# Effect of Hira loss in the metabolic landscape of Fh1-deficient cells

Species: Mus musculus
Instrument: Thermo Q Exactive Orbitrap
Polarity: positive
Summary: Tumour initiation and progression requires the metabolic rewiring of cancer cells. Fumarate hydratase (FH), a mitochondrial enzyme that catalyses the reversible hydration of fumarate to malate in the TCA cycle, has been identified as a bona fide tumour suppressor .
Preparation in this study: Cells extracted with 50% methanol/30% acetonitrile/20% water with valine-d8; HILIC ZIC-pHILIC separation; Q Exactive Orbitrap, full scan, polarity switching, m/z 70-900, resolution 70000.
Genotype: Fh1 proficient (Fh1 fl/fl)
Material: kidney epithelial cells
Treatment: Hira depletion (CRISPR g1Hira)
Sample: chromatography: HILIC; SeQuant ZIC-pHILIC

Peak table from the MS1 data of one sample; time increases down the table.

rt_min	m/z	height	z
14.67	230.634	2.9e5	-
14.67	767.335	2.5e5	-
14.67	406.189	2.4e5	-
14.67	394.188	2.3e5	-
14.69	74.097	2.0e6	-
14.69	213.094	1.4e6	-
14.69	89.107	1.4e6	-
14.69	84.081	1.2e6	-
14.69	118.086	1.2e6	-
14.69	149.023	8.1e5	-
14.69	129.102	8.0e5	-
14.69	382.200	7.7e5	-
14.69	195.088	6.9e5	-
14.69	128.071	5.6e5	-
14.69	212.078	5.3e5	-
14.69	92.071	5.3e5	-
14.69	395.160	5.0e5	-
14.69	102.091	4.7e5	-
14.69	97.040	3.2e5	-
14.69	102.055	3.2e5	-
14.69	212.133	2.7e5	-
14.69	212.059	2.4e5	-
14.69	145.097	2.3e5	-
14.69	142.097	2.2e5	-
14.71	315.158	2.2e6	1
14.71	157.170	9.0e5	-
14.71	212.118	3.2e5	-
14.71	619.821	3.2e5	-
14.71	223.096	2.8e5	-
14.71	170.081	2.6e5	-
14.73	123.040	3.3e5	-
14.75	360.914	2.6e5	-
14.79	377.941	4.1e5	-
14.79	137.115	2.7e5	-
14.81	170.117	2.3e5	-
14.83	212.127	2.5e5	-
14.83	258.153	2.4e5	-
14.83	120.102	2.2e5	-
14.85	705.938	5.5e5	-
14.85	709.933	3.5e5	-
